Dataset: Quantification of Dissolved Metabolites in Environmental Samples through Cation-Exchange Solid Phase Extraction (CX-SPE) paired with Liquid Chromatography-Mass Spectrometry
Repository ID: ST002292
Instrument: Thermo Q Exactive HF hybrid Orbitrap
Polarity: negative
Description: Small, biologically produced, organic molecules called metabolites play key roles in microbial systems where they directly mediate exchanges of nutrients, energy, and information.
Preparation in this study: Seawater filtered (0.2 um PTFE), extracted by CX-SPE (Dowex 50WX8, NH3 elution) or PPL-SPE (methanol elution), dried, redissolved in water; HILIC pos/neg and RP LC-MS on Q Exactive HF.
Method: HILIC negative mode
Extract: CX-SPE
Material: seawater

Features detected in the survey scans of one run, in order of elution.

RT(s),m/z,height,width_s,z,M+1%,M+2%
244,135.030,5.9e4,13,-,-,-
244,285.271,4.5e4,64,-,-,-
244,100.003,4.3e4,64,-,-,-
244,146.046,4.1e4,8,-,-,-
245,112.998,5.6e4,26,-,-,-
245,147.019,4.6e4,54,-,-,-
245,155.018,3.8e4,12,-,-,-
247,122.035,2.5e5,12,-,-,-
247,123.067,2.0e5,18,-,-,-
247,149.046,1.7e5,5,-,-,-
247,121.040,1.6e5,7,-,-,-
247,189.078,1.5e5,15,-,-,-
247,111.019,1.4e5,21,-,-,-
247,92.049,1.3e5,65,-,-,-
247,225.089,1.1e5,20,-,-,-
247,161.046,1.0e5,17,-,-,-
247,119.060,9.7e4,7,-,-,-
247,94.040,7.4e4,15,-,-,-
247,93.020,6.6e4,12,-,-,-
247,61.017,6.5e4,17,-,-,-
247,187.073,5.3e4,11,-,-,-
247,165.041,5.2e4,46,-,-,-
247,201.089,4.7e4,27,-,-,-
247,150.030,4.7e4,19,-,-,-
247,68.024,4.6e4,6,-,-,-
247,121.059,4.3e4,28,-,-,-
247,149.083,3.8e4,11,-,-,-
247,205.073,3.5e4,16,-,-,-
248,210.059,2.3e5,29,-,-,-
248,212.133,7.3e4,27,-,-,-
248,172.070,3.8e4,12,-,-,-
249,209.999,6.0e4,17,-,-,-
251,227.156,6.7e4,9,-,-,-
251,157.012,4.7e4,37,-,-,-
251,257.240,4.6e4,24,-,-,-
251,94.963,4.2e4,6,-,-,-
252,148.051,2.9e5,21,-,-,-
252,134.035,2.9e5,21,-,-,-
252,186.078,2.8e5,7,-,-,-
252,150.067,2.7e5,15,-,-,-
252,90.009,2.3e5,6,-,-,-
252,144.056,2.2e5,4,-,-,-
252,175.062,2.1e5,7,-,-,-
252,135.067,1.9e5,7,-,-,-
252,177.078,1.8e5,7,-,-,-
252,172.062,1.8e5,7,-,-,-
252,162.078,1.7e5,11,-,-,-
252,116.024,1.7e5,4,-,-,-
252,93.008,1.6e5,6,-,-,-
252,173.083,1.6e5,12,-,-,-
252,146.072,1.6e5,8,-,-,-
252,89.013,1.6e5,6,-,-,-
252,134.071,1.4e5,14,-,-,-
252,174.078,1.2e5,12,-,-,-
252,183.067,1.1e5,11,-,-,-
252,119.061,1.1e5,3,-,-,-
252,133.040,1.0e5,7,-,-,-
252,148.062,9.3e4,10,-,-,-
252,188.094,9.1e4,7,-,-,-
252,158.046,9.0e4,11,-,-,-
252,201.078,8.7e4,8,-,-,-
252,156.056,8.6e4,13,-,-,-
252,210.078,8.6e4,5,-,-,-
252,174.067,8.1e4,7,-,-,-
252,164.046,6.9e4,10,-,-,-
252,224.093,6.7e4,5,-,-,-
252,109.051,6.6e4,10,-,-,-
252,98.035,6.5e4,23,-,-,-
252,92.032,6.3e4,25,-,-,-
252,117.045,6.3e4,11,-,-,-
252,243.100,6.1e4,18,-,-,-
252,158.072,6.1e4,49,-,-,-
252,151.062,6.0e4,11,-,-,-
252,138.030,5.3e4,18,-,-,-
252,155.035,5.0e4,23,-,-,-
252,218.105,4.5e4,11,-,-,-
252,137.071,4.0e4,12,-,-,-
253,161.083,1.4e5,7,-,-,-
253,190.073,1.2e5,20,-,-,-
253,125.035,1.1e5,7,-,-,-
253,228.089,9.1e4,5,-,-,-
253,165.078,8.4e4,12,-,-,-
253,199.073,8.0e4,11,-,-,-
253,122.071,5.9e4,23,-,-,-
253,76.987,5.8e4,20,-,-,-
253,230.105,5.3e4,11,-,-,-
253,95.060,5.3e4,13,-,-,-
253,179.057,5.1e4,19,-,-,-
253,176.057,4.9e4,12,-,-,-
253,164.002,3.9e4,23,-,-,-
253,112.039,3.7e4,34,-,-,-
253,229.084,3.6e4,12,-,-,-
253,96.044,3.6e4,20,-,-,-
253,63.961,3.5e4,7,-,-,-
254,200.002,8.2e4,18,-,-,-
254,91.039,4.6e4,113,-,-,-
255,66.009,2.3e5,11,-,-,-
255,242.013,1.8e5,17,-,-,-
255,122.035,1.7e5,4,-,-,-
255,110.035,2.9e5,16,-,-,-
255,173.986,2.4e5,12,-,-,-
255,204.089,5.6e4,29,-,-,-
255,82.960,5.0e4,26,-,-,-
256,288.910,4.8e4,39,-,-,-
256,134.972,4.2e4,105,-,-,-
256,421.169,4.1e4,37,-,-,-
256,170.101,4.1e4,57,-,-,-
256,474.286,3.8e4,13,-,-,-
256,379.138,3.7e4,8,-,-,-
257,214.080,2.4e5,111,-,-,-
257,210.932,1.1e5,42,-,-,-
257,100.960,4.7e4,56,-,-,-
258,203.093,8.2e4,16,-,-,-
258,212.016,6.9e4,17,-,-,-
258,61.017,6.5e4,16,-,-,-
258,197.083,5.2e4,20,-,-,-
258,211.074,5.0e4,25,-,-,-
258,176.082,5.0e4,20,-,-,-
258,255.100,4.8e4,18,-,-,-
258,147.031,4.4e4,9,-,-,-
258,192.030,4.3e4,16,-,-,-
258,382.207,3.6e4,31,-,-,-
259,162.067,1.5e5,5,-,-,-
259,198.078,1.4e5,5,-,-,-
259,96.959,1.3e5,126,-,-,-
259,185.083,1.2e5,6,-,-,-
259,89.013,1.1e5,4,-,-,-
259,216.089,9.6e4,13,-,-,-
259,160.051,9.5e4,6,-,-,-
259,202.073,9.2e4,12,-,-,-
259,237.090,4.7e4,20,-,-,-
259,241.085,4.3e4,9,-,-,-
259,109.941,3.8e4,28,-,-,-
259,269.104,3.5e4,40,-,-,-
260,227.105,6.1e4,18,-,-,-
260,84.027,4.7e4,33,-,-,-
260,94.997,4.5e4,49,-,-,-
260,228.070,4.3e4,81,-,-,-
260,240.089,4.0e4,8,-,-,-
261,246.057,2.9e5,177,-,-,-
261,79.029,5.6e4,11,-,-,-
264,167.053,1.4e5,36,-,-,-
264,113.035,7.0e4,62,-,-,-
264,139.998,4.1e4,15,-,-,-
266,148.952,2.0e5,95,-,-,-
266,155.946,6.5e4,40,-,-,-
266,127.039,3.9e4,22,-,-,-
267,136.862,5.5e4,23,-,-,-
268,173.957,1.0e5,99,-,-,-
270,131.035,2.6e5,8,-,-,-
270,61.027,6.9e4,29,-,-,-
270,123.019,5.0e4,31,-,-,-
270,133.059,4.5e4,6,-,-,-
270,137.046,3.9e4,8,-,-,-
270,269.250,3.5e4,9,-,-,-
271,208.934,2.5e5,105,-,-,-
271,232.925,1.2e5,46,-,-,-
273,158.126,5.2e4,17,-,-,-
273,166.014,4.7e4,74,-,-,-
273,170.082,4.3e4,79,-,-,-
274,212.019,6.3e4,24,-,-,-
274,88.003,4.0e4,29,-,-,-
275,168.992,2.1e5,40,-,-,-
275,96.984,2.0e5,204,-,-,-
275,261.097,1.5e5,35,-,-,-
275,355.099,1.4e5,148,-,-,-
275,286.913,9.4e4,64,-,-,-
275,474.287,3.6e4,6,-,-,-
276,225.077,4.3e4,27,-,-,-
277,161.046,9.6e4,15,-,-,-
277,104.024,8.6e4,8,-,-,-
277,109.051,6.4e4,42,-,-,-
277,146.046,5.2e4,20,-,-,-
277,100.003,4.4e4,19,-,-,-
277,218.105,3.7e4,14,-,-,-
277,199.007,3.7e4,19,-,-,-
278,171.831,5.0e4,23,-,-,-
278,95.984,4.1e4,25,-,-,-
279,208.043,4.6e4,8,-,-,-
279,420.171,4.5e4,77,-,-,-
279,247.061,3.8e4,16,-,-,-
279,156.944,3.5e4,27,-,-,-
281,108.019,1.2e5,8,-,-,-
281,194.940,5.8e4,26,-,-,-
281,191.057,3.7e4,16,-,-,-
282,61.002,2.7e5,9,-,-,-
282,165.040,4.7e4,28,-,-,-
282,140.046,4.0e4,23,-,-,-
283,174.954,7.6e4,58,-,-,-
283,127.050,5.7e4,35,-,-,-
283,265.896,4.3e4,17,-,-,-
283,198.954,4.1e4,48,-,-,-
284,139.051,4.6e4,66,-,-,-
284,229.993,4.6e4,14,-,-,-
284,178.062,3.8e4,8,-,-,-
284,157.012,3.8e4,29,-,-,-
285,150.067,2.8e5,18,-,-,-
285,186.078,2.2e5,17,-,-,-
285,90.009,2.1e5,10,-,-,-
285,175.062,1.7e5,18,-,-,-
